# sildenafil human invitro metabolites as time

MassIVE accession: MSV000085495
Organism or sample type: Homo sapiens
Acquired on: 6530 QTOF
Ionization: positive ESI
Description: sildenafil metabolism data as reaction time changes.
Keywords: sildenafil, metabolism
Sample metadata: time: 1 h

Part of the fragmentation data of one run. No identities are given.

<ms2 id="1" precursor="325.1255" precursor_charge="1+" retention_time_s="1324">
<masses>220.9172 195.8579 133.0626 118.9146 280.7916 215.8626 184.8887 172.8808 227.8826 160.8887 203.9612 220.9892 227.9112 202.9535 221.2278 317.9563 279.8712 289.7166 116.9637 278.7328 221.1003 226.0908</masses>
<heights>100 71 51 42 38 23 19 17 12 12 11 9 6 6 6 6 5 5 5 5 5 5</heights>
</ms2>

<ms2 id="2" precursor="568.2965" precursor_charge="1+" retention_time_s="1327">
<masses>100.0479 197.1303 378.7999 311.2095 100.1284 209.1088 531.6237 415.0921 432.7322 289.0166 463.0273 185.0470 100.0112 541.4286 266.8115 152.0452 296.3174 189.0669 479.2101 563.2155 180.1279 408.9268</masses>
<heights>100 25 15 12 11 10 9 9 8 8 5 5 5 4 4 4 4 4 4 4 3 3</heights>
</ms2>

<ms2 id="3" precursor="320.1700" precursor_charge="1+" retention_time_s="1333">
<masses>275.0774 100.0472 152.9030 202.9134 168.8667 169.1007 172.0626 105.0691 134.8852 137.0574 167.8702 275.2728 275.3116 152.1013 117.0693 126.0707 115.0349 102.0821 118.0497 260.7310 186.9434 301.9034</masses>
<heights>100 94 22 19 14 13 12 11 9 8 8 8 6 6 6 5 5 4 3 3 3 3</heights>
</ms2>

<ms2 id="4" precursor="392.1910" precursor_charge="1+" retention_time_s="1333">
<masses>100.0451 189.1179 302.8510 150.0503 115.0053 151.1223 109.0684 119.0571 155.0883 242.8836 239.9948 257.9117 147.0688 245.8936 331.9721 230.9048 101.0470 232.8744 190.1340 229.1237 137.0731 303.2494</masses>
<heights>100 52 43 43 39 34 30 30 26 24 23 23 22 22 21 20 18 17 17 13 10 9</heights>
</ms2>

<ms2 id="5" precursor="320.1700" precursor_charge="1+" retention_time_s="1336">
<masses>100.0476 241.0714 129.0697 177.0808 162.9115 170.1097 292.1656 184.8989 170.9274 296.8393 171.0638 101.1162 240.8483 236.8446 101.0480 100.9400 166.1013 125.1431 103.9097 146.9226 240.9580 100.1200</masses>
<heights>100 38 28 28 27 24 22 22 19 18 18 15 11 10 9 9 8 7 6 6 5 5</heights>
</ms2>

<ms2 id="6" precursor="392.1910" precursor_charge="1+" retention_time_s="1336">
<masses>100.0457 214.8494 218.8858 138.9879 160.9594 338.7963 121.0908 136.0628 249.8739 231.8675 135.0811 108.0412 199.9075 109.0481 280.8933 203.0800 139.0244 216.8924 297.0616 108.0734 294.8734 150.0734</masses>
<heights>100 33 27 27 27 25 23 23 22 19 18 18 18 15 15 10 10 9 9 8 6 6</heights>
</ms2>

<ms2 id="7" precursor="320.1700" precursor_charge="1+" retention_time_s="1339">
<masses>100.0468 125.0639 105.0645 179.9437 103.1427 128.8705 202.9135 244.7210 104.9944 220.9232 101.0131 146.8946 203.0393 155.0876 188.9070 179.0854 278.9430 171.9396 101.0550 222.0933 171.0588 166.0791</masses>
<heights>100 19 17 15 13 12 12 9 9 9 8 7 7 6 5 5 5 5 5 4 4 4</heights>
</ms2>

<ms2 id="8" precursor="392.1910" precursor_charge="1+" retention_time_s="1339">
<masses>100.0481 101.0608 278.1487 221.0490 349.9948 151.0491 216.9149 292.8417 334.0615 234.9639 201.1953 192.8546 189.0496 188.8997 172.9403 100.1246 334.1234 123.0662 211.8612 249.1147 248.7986 198.8820</masses>
<heights>100 45 39 29 28 27 25 23 22 21 20 14 13 9 9 9 9 8 8 8 7 6</heights>
</ms2>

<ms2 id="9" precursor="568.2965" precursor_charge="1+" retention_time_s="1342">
<masses>100.0466 141.0567 440.8084 191.1035 111.0452 259.1196 137.0810 108.0771 100.0955 565.8019 402.8148 512.2003 112.0768 333.9670 543.3906 267.1995 440.8677 141.1371 155.9939 125.0363 171.0603 534.2942</masses>
<heights>100 21 11 10 8 8 7 7 6 5 5 5 5 5 4 4 4 3 3 3 3 3</heights>
</ms2>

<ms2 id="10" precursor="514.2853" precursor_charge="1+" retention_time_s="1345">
<masses>117.0514 258.8940 221.0998 354.8393 215.1215 241.1938 288.1101 309.7954 214.9283 376.8250 396.1865 100.0551 305.0878 259.0040 124.0722 271.1111 220.8785 174.0778 484.0980 371.2189 228.2391 396.3702</masses>
<heights>100 54 50 48 36 34 29 16 14 12 11 10 8 8 7 6 6 5 5 5 5 5</heights>
</ms2>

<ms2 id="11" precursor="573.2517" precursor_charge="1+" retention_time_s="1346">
<masses>343.1378 284.8023 140.0659 547.1494 160.1249 352.9676 519.2155 111.8964 213.0920 171.8522 271.3026 144.9221 196.1382 556.2552 402.4887 473.2143 506.0423 300.0771 325.2372 262.7430 412.2309 543.9691</masses>
<heights>100 34 24 23 23 21 20 19 17 14 14 14 13 13 13 11 10 9 9 8 8 8</heights>
</ms2>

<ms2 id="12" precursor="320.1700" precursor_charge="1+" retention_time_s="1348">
<masses>100.0492 101.0459 190.0769 125.0640 244.8792 193.8788 134.8935 167.0366 218.1006 245.7584 100.8663 136.9353 148.8961 197.9349 152.0787 173.8532 157.1676 144.9252 153.0689 156.9366 218.9617 172.8641</masses>
<heights>100 98 67 63 26 20 18 18 15 14 13 13 12 12 12 11 11 10 9 9 9 8</heights>
</ms2>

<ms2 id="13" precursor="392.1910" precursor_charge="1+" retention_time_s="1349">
<masses>100.0491 152.9046 232.8675 240.8458 274.8419 233.0747 105.0692 389.6883 112.9979 145.0259 125.0571 258.8595 231.1142 160.9535 119.0873 146.9292 271.0533 278.8548 136.0618 108.0516 127.1580 241.0227</masses>
<heights>100 40 37 35 29 29 25 24 24 22 13 13 12 11 10 9 9 8 7 7 7 6</heights>
</ms2>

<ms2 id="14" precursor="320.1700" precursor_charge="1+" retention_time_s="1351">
<masses>100.0461 112.9673 126.0627 125.0559 147.0795 137.0830 158.9007 145.0164 121.1033 128.9459 129.8755 122.9402 202.9118 113.0380 100.9322 277.3105 212.0862 138.8469 221.8178</masses>
<heights>100 34 26 25 12 9 9 8 7 6 6 5 4 4 4 3 2 2 2</heights>
</ms2>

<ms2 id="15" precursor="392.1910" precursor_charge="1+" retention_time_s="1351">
<masses>100.0499 136.9256 136.0587 105.0621 232.8652 103.9921 123.0771 198.0658 101.9545 192.8749 274.9727 346.1497 292.8565 172.9295 214.9410 313.1333 224.0837 169.0358 373.1844 152.8974 188.9212 273.0926</masses>
<heights>100 38 31 30 20 18 15 14 13 12 11 11 10 7 7 7 5 5 5 5 5 4</heights>
</ms2>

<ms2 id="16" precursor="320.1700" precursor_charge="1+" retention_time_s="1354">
<masses>100.0497 161.8941 245.1820 118.9193 101.0451 124.9908 115.0540 120.9607 116.9353 158.0643 176.0470 131.0747 125.0598 202.9083 218.9568 122.9933 124.9421 257.7287 163.1551 242.8459 116.9676 107.8981</masses>
<heights>100 24 24 24 21 17 13 13 12 11 10 10 9 7 7 6 6 6 6 5 5 5</heights>
</ms2>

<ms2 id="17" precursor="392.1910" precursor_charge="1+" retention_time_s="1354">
<masses>232.8703 100.0459 214.8594 134.8994 101.0562 220.9211 174.1319 136.9274 266.7628 135.0441 136.0626 136.8762 167.0923 100.9888 107.0871 221.0874 172.8553 216.9118 111.0493 208.8738 237.0897 205.8907</masses>
<heights>100 80 41 34 33 31 26 25 17 15 14 14 14 13 12 12 10 9 9 9 8 8</heights>
</ms2>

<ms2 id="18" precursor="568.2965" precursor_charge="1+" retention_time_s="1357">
<masses>100.0445 125.0600 133.0836 215.0819 173.1298 255.0825 363.1161 348.7620 233.1186 331.0982 140.0717 362.3249 429.1866 279.1082 140.0410 507.1890 325.1727 328.0591 463.4277 143.0806 117.0514 530.8844</masses>
<heights>100 62 39 33 25 23 20 18 15 14 14 12 12 11 10 10 9 9 8 6 6 6</heights>
</ms2>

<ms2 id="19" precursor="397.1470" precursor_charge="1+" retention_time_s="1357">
<masses>123.0536 280.8598 155.9865 162.0731 258.8580 182.9523 122.0602 339.1446 163.9740 214.8552 121.0976 171.1344 284.8248 389.6997 173.0900 327.0552 136.0769 364.8630 232.8901 190.9327 258.9275 227.1438</masses>
<heights>100 39 23 22 22 21 21 20 20 16 13 13 11 10 9 8 8 8 7 7 7 7</heights>
</ms2>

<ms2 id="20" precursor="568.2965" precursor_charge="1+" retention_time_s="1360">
<masses>100.0499 101.0436 373.0625 387.1136 189.1150 410.8838 271.1177 372.7767 365.1119 343.1116 400.7723 103.8574 100.0994 532.8383 136.8474 508.1564 102.0337 492.9316 400.8136 552.7228 217.8694 124.8956</masses>
<heights>100 80 26 26 20 18 17 16 12 10 8 7 7 7 6 6 6 5 5 5 5 5</heights>
</ms2>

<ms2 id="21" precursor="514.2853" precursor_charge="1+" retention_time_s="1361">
<masses>100.0449 223.0950 161.0703 121.0408 179.0246 276.8271 334.1524 118.0562 101.0530 448.3029 421.8091 421.8872 266.1474 364.8146 429.4344 300.0292 456.2465 423.3729 400.4502 263.0748 100.1134 353.1170</masses>
<heights>100 44 43 38 30 19 17 15 12 12 10 10 9 9 7 7 7 6 6 6 5 5</heights>
</ms2>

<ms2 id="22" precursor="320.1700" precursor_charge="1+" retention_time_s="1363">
<masses>100.0465 132.0456 101.0478 202.9099 126.9418 125.0564 109.0261 171.0697 155.8030 186.9086 205.8293 154.8873 109.0870 142.9478 130.0726 201.9183 120.9526 198.9319 125.0873 128.9404 176.9219 202.8779</masses>
<heights>100 44 31 19 14 13 12 11 10 9 9 9 8 8 8 7 7 6 6 6 6 6</heights>
</ms2>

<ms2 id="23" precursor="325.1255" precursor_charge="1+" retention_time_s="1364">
<masses>119.0284 191.0892 184.8996 208.9103 173.0947 220.9162 135.1064 170.9016 147.0777 145.0661 214.8568 170.9556 202.9066 217.9029 144.0139 147.1347 151.9872</masses>
<heights>100 56 37 36 35 29 28 19 18 17 13 10 9 7 7 6 6</heights>
</ms2>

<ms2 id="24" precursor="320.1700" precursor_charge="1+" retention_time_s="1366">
<masses>100.0453 126.0873 108.0446 132.9426 212.7702 160.9256 204.8633 159.1049 123.0550 212.8652 159.0559 311.7702 231.0678 168.9055 211.7862 212.8079 273.0516 237.2361 123.0744 175.1370 137.0282</masses>
<heights>100 90 64 51 33 26 25 23 17 17 16 15 13 11 11 11 11 10 9 8 7</heights>
</ms2>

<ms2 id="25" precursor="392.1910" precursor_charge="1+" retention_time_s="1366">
<masses>100.0460 119.0361 136.0702 153.0429 170.8817 141.0679 127.0363 115.0051 186.9261 105.0688 254.8416 234.8367 219.0457 221.0571 145.0114 133.0574 101.0496 256.8173 363.2059 375.1994 341.7972 146.0753</masses>
<heights>100 55 38 28 24 23 23 21 21 20 17 15 15 14 14 14 12 11 11 11 9 9</heights>
</ms2>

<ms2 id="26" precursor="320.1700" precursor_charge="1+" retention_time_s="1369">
<masses>100.0495 156.8615 138.0505 198.9220 120.9496 125.0549 126.0641 153.0604 100.1002 159.0450 202.8805 112.8939 169.0178 147.9340 202.9108 151.0689 133.9797 156.9002 189.1256 189.0933 148.1861 203.8308</masses>
<heights>100 36 34 33 30 27 22 20 14 14 13 12 11 11 9 8 8 7 6 6 6 5</heights>
</ms2>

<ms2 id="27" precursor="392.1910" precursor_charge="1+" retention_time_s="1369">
<masses>100.0454 151.0936 136.0530 242.0883 173.8706 214.8636 179.0255 139.9574 216.0593 272.8280 182.9087 349.2674 314.8353 230.0776 185.0905 280.9277 118.9175 150.0463 286.7808 134.0957 351.0572 100.1115</masses>
<heights>100 86 57 51 43 34 33 29 26 25 25 24 21 20 20 19 18 17 17 17 16 14</heights>
</ms2>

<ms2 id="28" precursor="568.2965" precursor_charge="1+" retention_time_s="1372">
<masses>100.0481 259.1093 335.0149 330.9148 288.8314 244.9704 309.8835 292.9273 273.8744 172.0672 126.0554 259.1453 296.9557 100.0960 536.4680 297.3670 249.1509 148.9257 342.7569 385.9094 431.8253 206.8254</masses>
<heights>100 26 21 19 16 15 14 11 11 10 10 10 7 6 6 5 5 4 4 4 4 4</heights>
</ms2>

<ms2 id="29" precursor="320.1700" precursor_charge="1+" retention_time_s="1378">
<masses>125.0585 100.0482 229.9681 102.9965 172.9413 202.9060 186.9012 230.8726 202.0800 132.0662 158.8766 130.9968 139.0066 100.9934 101.0464 203.1375 132.9624 137.9344 159.9007 216.2417 305.9355 244.0807</masses>
<heights>100 61 57 55 38 32 18 15 11 11 10 10 9 9 9 7 6 5 5 4 4 4</heights>
</ms2>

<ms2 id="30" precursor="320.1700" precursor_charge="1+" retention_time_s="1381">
<masses>100.0471 202.9065 125.0598 171.0669 160.9617 101.0493 177.0368 193.0936 161.9222 227.0170 275.9096 100.1156 127.9135 262.8950 119.0868 125.0235 269.9719 180.0883 203.0796 125.1414</masses>
<heights>100 65 52 41 22 19 15 14 13 13 12 12 11 11 10 10 6 6 5 5</heights>
</ms2>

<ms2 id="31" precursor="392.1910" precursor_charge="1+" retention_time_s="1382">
<masses>100.0476 106.0289 292.8231 136.0629 290.8240 216.8437 244.8463 125.0677 231.8657 116.0033 205.0778 172.9294 157.0981 176.0727 292.8806 231.1130 232.8737 293.0368 288.7868 345.1540 125.1371 250.8888</masses>
<heights>100 22 22 18 18 16 12 11 10 8 7 5 5 5 5 4 4 3 3 3 3 3</heights>
</ms2>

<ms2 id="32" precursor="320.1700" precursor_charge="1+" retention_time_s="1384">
<masses>100.0474 191.0840 125.0528 202.9114 113.9004 101.0596 250.1452 176.0102 135.0818 114.9021 189.0562 138.9003 141.9714 100.1287 286.2373 158.0932 173.0659 150.0891 209.1341 176.0408 238.8692 191.1510</masses>
<heights>100 14 13 11 11 9 8 7 7 5 4 4 4 4 4 3 3 3 2 2 2 2</heights>
</ms2>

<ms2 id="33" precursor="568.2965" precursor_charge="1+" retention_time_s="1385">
<masses>100.0473 101.0463 143.0836 155.0607 295.1125 103.0379 173.9899 350.7873 469.3340 195.1089 102.0279 496.1380 125.0672 143.1347 211.0631 305.2516 330.1812 129.0551 100.0945 174.9252 179.1063 188.2272</masses>
<heights>100 30 20 17 14 10 10 10 8 6 5 4 4 4 3 3 3 3 3 3 3 2</heights>
</ms2>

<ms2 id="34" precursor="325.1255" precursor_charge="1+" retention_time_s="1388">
<masses>202.9104 203.0848 131.0837 220.9234 103.9537 134.9150 156.8689 145.9438 119.0521 206.9077 293.8403 221.2026 164.1189 149.9682 253.1070 144.8409 119.0793 319.1312 251.7419 226.7454 278.6960 179.7964</masses>
<heights>100 84 69 65 35 33 28 25 23 21 14 11 11 10 9 7 6 6 6 6 6 6</heights>
</ms2>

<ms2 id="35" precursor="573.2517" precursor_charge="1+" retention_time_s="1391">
<masses>573.2475 343.1405 501.2172 312.0549 457.2059 485.1988 209.0797 331.3299 502.7085 344.1201 341.7273 517.1785 410.0398 336.8482 344.4122 244.7544 338.3029 387.1483 271.1269 157.1505 441.1479 367.7363</masses>
<heights>100 46 27 12 12 10 9 7 7 6 6 5 5 5 5 5 4 4 4 4 4 4</heights>
</ms2>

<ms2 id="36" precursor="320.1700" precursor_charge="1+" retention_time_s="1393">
<masses>100.0483 150.9949 128.8920 125.0575 195.0583 202.9070 183.9097 113.9230 256.8253 152.8974 143.9105 305.1566 226.9004 239.2861 215.8039 123.0521 238.1626 238.8433 152.9257 251.8943 293.9789 107.8743</masses>
<heights>100 42 23 15 14 10 8 7 7 6 6 6 6 4 4 3 3 3 3 3 3 3</heights>
</ms2>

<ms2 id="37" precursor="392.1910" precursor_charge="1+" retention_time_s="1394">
<masses>179.0684 176.0716 100.0459 101.0431 113.0397 288.8559 107.0888 215.8666 115.0365 136.0603 124.9942 235.9044 216.8905 271.8096 133.0958 137.1113 181.9138 252.2085 294.8422 177.0057 146.0457 215.9112</masses>
<heights>100 50 49 45 42 41 39 38 37 32 23 23 20 20 18 16 16 14 13 12 11 10</heights>
</ms2>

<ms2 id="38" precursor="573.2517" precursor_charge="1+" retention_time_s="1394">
<masses>573.2479 343.1356 501.2312 113.0604 344.1372 503.2288 249.0876 271.1299 110.0313 502.2286 278.1682 442.8932 182.0970 187.1347 226.0145 209.0760 308.1412 216.0731 413.2151 281.1512 175.0731 502.0827</masses>
<heights>100 37 27 20 16 12 11 7 7 6 5 4 4 4 4 3 3 3 3 3 3 3</heights>
</ms2>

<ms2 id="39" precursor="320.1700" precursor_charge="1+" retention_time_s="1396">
<masses>100.0469 110.9782 202.9003 166.0353 140.9100 171.0824 157.0634 175.1310 144.9855 152.9034 117.9845 244.8639 213.0719 150.9024 114.9233 171.1224 184.9100 130.9312 100.9447 214.8569 244.9087 286.9177</masses>
<heights>100 35 33 22 22 19 17 15 10 10 9 9 8 8 7 6 5 5 5 5 4 4</heights>
</ms2>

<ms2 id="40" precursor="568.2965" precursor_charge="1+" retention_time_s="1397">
<masses>100.0487 102.0542 255.0461 435.0866 453.1405 563.9264 286.1590 225.1168 324.0232 199.0664 404.1374 254.0898 139.1121 161.0849 236.1486 418.7686 208.0979 100.8594 293.0962</masses>
<heights>100 15 11 11 11 9 8 8 7 5 4 4 3 3 3 3 2 2 2</heights>
</ms2>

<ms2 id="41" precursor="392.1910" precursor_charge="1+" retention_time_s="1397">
<masses>100.0455 216.9037 136.0638 125.0579 173.0515 126.0570 312.8152 141.0002 258.1095 167.0308 233.9188 255.1169 164.0566 318.8371 300.8971 347.1653 145.1017 136.8231 222.0725 198.8839 175.0146 100.1161</masses>
<heights>100 27 22 20 18 15 14 14 12 11 11 9 8 7 6 6 6 5 5 5 4 3</heights>
</ms2>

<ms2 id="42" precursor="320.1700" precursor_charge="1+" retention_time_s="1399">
<masses>202.9057 100.0464 101.0550 235.1373 156.8610 186.9181 119.0856 156.8900 220.9142 192.9010 258.8203 111.8885 125.0627 142.9366 101.0954 128.8912 158.9178 120.0879 284.3211 100.8663 109.9656 101.8601</masses>
<heights>100 98 73 45 37 30 29 25 23 23 23 19 13 12 12 12 11 10 9 8 8 7</heights>
</ms2>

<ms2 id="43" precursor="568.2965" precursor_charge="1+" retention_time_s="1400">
<masses>100.0480 101.0446 194.9862 144.0843 255.0932 422.8498 454.9525 125.0659 332.7598 187.0730 143.0680 396.1481 100.0037 235.1001 100.1143 502.7042 194.1145 235.1313 550.2673 409.1726</masses>
<heights>100 15 10 8 6 6 6 5 5 5 5 4 4 4 3 3 3 2 2 2</heights>
</ms2>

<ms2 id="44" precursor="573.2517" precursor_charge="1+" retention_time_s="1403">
<masses>573.2513 343.1369 501.2325 344.1353 502.2375 191.0627 140.0666 337.0795 394.0501 254.0998 124.0887 253.1062 214.9128 486.2033 205.0837 258.8926 457.2051 277.8075 157.1006 238.9697 154.0564 357.8611</masses>
<heights>100 35 6 5 5 4 4 3 3 3 2 2 2 2 2 2 2 2 2 2 1 1</heights>
</ms2>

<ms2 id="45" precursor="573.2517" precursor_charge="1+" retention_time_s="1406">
<masses>573.2505 501.2332 343.1407 344.1390 112.0436 271.1104 179.0679 169.0384 101.0543 171.1229 502.2271 272.0955 193.0365 325.1245 328.8427 529.2288 343.3937 321.1198 118.0257 317.7747 445.2148 177.0013</masses>
<heights>100 17 11 11 7 7 7 7 6 6 6 5 5 4 4 3 3 2 2 2 2 2</heights>
</ms2>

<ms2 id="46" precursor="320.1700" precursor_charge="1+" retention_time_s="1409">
<masses>125.0571 140.9561 100.0468 202.8989 127.0744 147.1181 101.0564 153.0505 214.8489 162.9059 112.9663 166.1367 144.9375 175.8806 120.0823 310.1645 215.8662 120.0380 100.0829 159.8985 274.8344 182.9065</masses>
<heights>100 83 65 62 48 46 44 34 33 29 26 25 22 19 18 15 15 15 14 13 13 11</heights>
</ms2>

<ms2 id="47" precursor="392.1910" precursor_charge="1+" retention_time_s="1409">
<masses>100.0439 195.0632 232.8699 149.0566 262.8838 114.9299 115.0109 218.8690 251.0385 196.1140 206.8492 295.0808 222.8854 275.8939 215.1403 388.9855 149.1039 349.1256 161.9917 188.7793 246.2768 262.9465</masses>
<heights>100 27 27 25 24 19 15 10 9 9 8 8 7 4 4 4 4 4 4 4 4 3</heights>
</ms2>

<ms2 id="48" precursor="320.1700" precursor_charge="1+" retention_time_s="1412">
<masses>100.0456 175.0548 111.0385 258.1434 128.0624 125.0580 202.0275 198.8908 202.9024 215.8282 188.9234 171.0394 139.0499 203.0656 100.9498 213.1258 171.0637 197.8630 288.1306 140.9518 100.1070 132.9666</masses>
<heights>100 64 43 41 32 30 25 24 19 17 16 14 14 13 13 11 10 7 7 7 5 4</heights>
</ms2>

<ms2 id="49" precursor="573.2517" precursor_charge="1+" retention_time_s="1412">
<masses>573.2549 343.1357 271.1149 501.2159 502.2454 325.1294 345.1373 140.9168 529.2153 407.1311 344.1454 239.0913 457.1934 326.1236 385.0084 258.0612 215.0997 486.0182 360.7992 346.1426 292.8135 343.4203</masses>
<heights>100 40 10 10 4 3 3 3 3 3 3 2 2 2 2 2 2 2 1 1 1 1</heights>
</ms2>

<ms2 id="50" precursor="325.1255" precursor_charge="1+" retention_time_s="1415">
<masses>176.8755 202.8983 140.9600 129.9237 150.9140 172.0861 111.0252 173.1296 157.1017 172.1185 113.0427 120.0850 202.9478 128.9386 301.7443 211.1451 136.9836 112.0400 135.0153</masses>
<heights>100 54 49 48 43 30 30 29 28 16 14 13 13 8 6 5 5 5 5</heights>
</ms2>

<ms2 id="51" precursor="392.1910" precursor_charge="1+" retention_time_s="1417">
<masses>100.0472 303.7791 274.8303 108.0427 254.8494 236.9683 267.1297 308.1752 107.0834 233.1172 136.0611 163.0792 216.9005 204.0718 120.0598 229.8415 320.1834 101.9888 183.0602 306.8675 190.9397 287.7927</masses>
<heights>100 66 41 27 24 22 22 21 19 19 19 18 17 16 15 12 11 10 10 9 9 9</heights>
</ms2>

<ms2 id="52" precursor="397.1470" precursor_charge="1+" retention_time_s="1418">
<masses>105.0681 289.0918 115.0571 318.8693 217.9478 237.2431 260.0699 109.1062 270.8059 117.0119 366.9683 159.0674 198.8990 109.8773 178.9607 241.0983 305.7136 204.0725 367.0098 251.1745 173.0830 213.9536</masses>
<heights>100 46 30 28 25 16 15 15 14 14 13 13 13 11 10 9 9 8 7 7 7 6</heights>
</ms2>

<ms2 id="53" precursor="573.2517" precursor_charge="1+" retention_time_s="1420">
<masses>573.2498 343.1347 501.2307 502.2314 485.2027 325.1165 253.1031 344.1333 271.1062 476.2355 503.2230 341.1115 487.2204 457.2011 341.1638 339.0452 204.9879 283.1182 344.3076 334.1425 503.7487 249.1393</masses>
<heights>100 26 11 3 3 3 3 2 2 1 1 1 1 1 1 1 1 1 1 1 1 1</heights>
</ms2>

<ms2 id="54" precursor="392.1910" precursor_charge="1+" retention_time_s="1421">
<masses>100.0437 135.1309 123.0553 188.0026 108.0404 205.0968 214.8477 157.0584 161.0554 162.0512 331.9793 136.0683 144.0633 157.1032 234.8848 251.1094 262.8978 121.1060 214.8858 236.2033 164.9709 113.0300</masses>
<heights>100 46 26 23 23 21 17 15 14 14 12 12 9 9 8 7 6 5 5 4 4 3</heights>
</ms2>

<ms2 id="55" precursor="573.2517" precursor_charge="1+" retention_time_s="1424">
<masses>573.2510 343.1344 501.2307 344.1362 271.1103 273.9612 253.1018 502.2502 503.2523 203.0433 501.5927 303.0808 487.1544 337.0770 182.0858 344.4048 486.2080 485.2058 374.1706 412.1981 345.1432 343.2890</masses>
<heights>100 35 17 4 3 3 3 2 2 2 2 2 1 1 1 1 1 1 1 1 1 1</heights>
</ms2>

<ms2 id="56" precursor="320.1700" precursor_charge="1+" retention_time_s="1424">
<masses>100.0460 140.9566 128.9394 125.0547 166.9016 157.8943 123.0987 244.8757 118.0916 101.0555 202.9011 217.0714 182.9342 190.9169 218.8297 240.8714 233.0891 233.0340 220.9223 202.9336 100.9725 100.0141</masses>
<heights>100 48 26 25 23 20 16 15 14 13 11 10 10 10 9 9 8 8 6 6 6 5</heights>
</ms2>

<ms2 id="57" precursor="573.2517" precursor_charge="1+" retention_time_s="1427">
<masses>573.2507 343.1344 501.2276 502.2233 344.1376 413.1590 175.1116 254.1024 341.0956 253.1061 271.1051 485.1939 129.0979 271.1753 325.1224 431.1915 503.2412 571.1623 310.1698 402.8043 140.0672 504.2215</masses>
<heights>100 34 14 4 4 3 2 2 2 2 2 2 1 1 1 1 1 1 1 1 1 1</heights>
</ms2>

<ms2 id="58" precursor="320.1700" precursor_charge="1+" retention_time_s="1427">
<masses>100.0491 125.0549 141.0696 164.0785 276.1335 102.0594 114.0311 198.1805 200.0846 144.0364 202.8998 126.9645 115.0505 160.9032 276.9866 112.8948 254.3171 199.1342 239.1688 145.8456 140.1245 275.9395</masses>
<heights>100 48 44 31 29 26 24 20 20 18 18 16 11 11 7 7 6 6 6 6 6 6</heights>
</ms2>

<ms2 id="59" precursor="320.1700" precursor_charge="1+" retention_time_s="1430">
<masses>100.0471 177.8886 220.9218 109.0253 135.0367 124.9358 202.9067 204.1359 231.8576 162.0887 245.8740 112.9872 163.0965 184.8927 188.9072 112.9126 130.8897 203.0803 178.0528 119.0979 136.0638 182.9811</masses>
<heights>100 46 43 32 30 27 26 21 18 17 16 12 12 11 11 11 10 7 5 5 5 5</heights>
</ms2>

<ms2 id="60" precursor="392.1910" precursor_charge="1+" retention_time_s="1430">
<masses>100.0446 209.0966 136.0518 136.0724 200.8928 324.8705 119.0326 134.0515 264.1320 228.0944 156.9011 179.0531 199.1161 140.9199 203.0893 284.0423 303.8543 385.0608 123.0429 209.1492 172.0823 225.8885</masses>
<heights>100 32 29 20 16 15 14 11 11 9 9 8 6 6 5 5 5 5 5 4 4 4</heights>
</ms2>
